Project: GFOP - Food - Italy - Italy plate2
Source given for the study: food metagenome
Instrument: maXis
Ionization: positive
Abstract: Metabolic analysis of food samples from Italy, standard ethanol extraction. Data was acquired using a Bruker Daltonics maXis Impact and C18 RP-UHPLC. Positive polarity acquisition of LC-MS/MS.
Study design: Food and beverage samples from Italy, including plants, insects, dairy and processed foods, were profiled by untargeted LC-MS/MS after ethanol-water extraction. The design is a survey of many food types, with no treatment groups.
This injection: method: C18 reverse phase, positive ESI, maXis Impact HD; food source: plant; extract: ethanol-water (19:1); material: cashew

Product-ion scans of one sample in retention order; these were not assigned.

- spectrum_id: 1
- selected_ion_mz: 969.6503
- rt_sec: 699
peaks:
mz=309.2784 int=6 / mz=685.3775 int=3 / mz=687.3889 int=2 / mz=965.6797 int=7 / mz=966.1845 int=13 / mz=966.6853 int=11 / mz=967.1771 int=4 / mz=967.6943 int=5 / mz=969.6549 int=100

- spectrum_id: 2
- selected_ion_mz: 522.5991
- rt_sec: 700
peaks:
mz=522.5988 int=100

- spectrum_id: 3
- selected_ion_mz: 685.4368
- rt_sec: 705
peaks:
mz=685.4355 int=100

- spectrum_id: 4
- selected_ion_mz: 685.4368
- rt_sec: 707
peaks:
mz=685.4364 int=100

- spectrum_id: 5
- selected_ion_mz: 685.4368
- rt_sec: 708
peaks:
mz=685.4370 int=100

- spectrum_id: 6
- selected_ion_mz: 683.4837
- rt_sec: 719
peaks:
mz=615.4949 int=100 / mz=616.5021 int=50 / mz=617.4953 int=9

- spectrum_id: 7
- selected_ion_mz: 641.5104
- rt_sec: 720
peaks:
mz=283.2620 int=10 / mz=284.2642 int=5 / mz=311.2923 int=7 / mz=312.2952 int=5 / mz=639.4061 int=4 / mz=641.5127 int=100

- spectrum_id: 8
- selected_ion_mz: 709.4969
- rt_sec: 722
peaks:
mz=90.9765 int=7 / mz=641.5142 int=100 / mz=642.5175 int=49 / mz=643.5200 int=12

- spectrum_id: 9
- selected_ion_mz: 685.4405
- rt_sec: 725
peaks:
mz=615.4948 int=100 / mz=616.5019 int=45 / mz=617.5044 int=7 / mz=685.4352 int=73

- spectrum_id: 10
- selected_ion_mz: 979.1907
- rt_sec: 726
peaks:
mz=309.2791 int=6 / mz=641.5159 int=9 / mz=975.6940 int=6 / mz=976.2288 int=4 / mz=976.6455 int=8 / mz=977.3251 int=3 / mz=977.6562 int=6 / mz=979.1911 int=100

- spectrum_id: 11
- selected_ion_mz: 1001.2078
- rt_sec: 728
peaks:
mz=309.2780 int=17 / mz=339.3257 int=6 / mz=998.0059 int=9 / mz=999.0147 int=9 / mz=999.3488 int=10 / mz=999.6448 int=8 / mz=999.6807 int=8 / mz=1001.2051 int=100

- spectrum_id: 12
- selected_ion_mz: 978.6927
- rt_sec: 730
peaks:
mz=309.2764 int=8 / mz=641.5139 int=16 / mz=642.5222 int=9 / mz=974.9918 int=7 / mz=975.6971 int=5 / mz=976.6596 int=6 / mz=977.1799 int=6 / mz=978.6918 int=100

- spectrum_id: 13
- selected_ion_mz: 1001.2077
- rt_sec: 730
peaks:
mz=309.2782 int=11 / mz=641.5105 int=9 / mz=997.9943 int=7 / mz=998.9960 int=9 / mz=999.3392 int=13 / mz=999.6774 int=17 / mz=1001.2061 int=100

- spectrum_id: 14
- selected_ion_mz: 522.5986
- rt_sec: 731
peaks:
mz=521.3431 int=4 / mz=522.5989 int=100

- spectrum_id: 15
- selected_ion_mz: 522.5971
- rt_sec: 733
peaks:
mz=298.3451 int=5 / mz=522.5948 int=100

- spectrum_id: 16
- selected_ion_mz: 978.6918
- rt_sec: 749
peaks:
mz=975.6766 int=8 / mz=976.6661 int=10 / mz=976.9789 int=10 / mz=978.6879 int=100

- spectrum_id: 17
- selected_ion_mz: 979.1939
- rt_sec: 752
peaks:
mz=309.2844 int=7 / mz=975.6614 int=8 / mz=975.9787 int=7 / mz=976.3215 int=6 / mz=977.6518 int=5 / mz=979.1927 int=100

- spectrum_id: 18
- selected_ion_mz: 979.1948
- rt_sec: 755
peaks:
mz=309.2787 int=9 / mz=975.2020 int=4 / mz=975.6582 int=6 / mz=975.9830 int=4 / mz=976.6495 int=7 / mz=976.9955 int=7 / mz=977.6684 int=11 / mz=979.1921 int=100

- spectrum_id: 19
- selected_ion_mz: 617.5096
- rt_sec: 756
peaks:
mz=477.9885 int=12 / mz=540.0093 int=12 / mz=614.4277 int=11 / mz=615.4343 int=11 / mz=615.5674 int=7 / mz=617.5115 int=100

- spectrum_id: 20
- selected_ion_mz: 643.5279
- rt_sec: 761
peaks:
mz=641.4230 int=4 / mz=643.5270 int=100

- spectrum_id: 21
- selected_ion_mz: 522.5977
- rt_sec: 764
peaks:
mz=298.3529 int=4 / mz=522.5978 int=100

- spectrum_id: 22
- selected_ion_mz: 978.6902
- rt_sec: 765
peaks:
mz=309.2758 int=8 / mz=975.1884 int=5 / mz=975.6589 int=7 / mz=976.0075 int=7 / mz=976.3193 int=10 / mz=976.6603 int=8 / mz=976.9905 int=7 / mz=978.6895 int=100

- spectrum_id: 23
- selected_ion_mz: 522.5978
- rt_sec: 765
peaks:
mz=270.3136 int=5 / mz=381.3337 int=3 / mz=522.5983 int=100
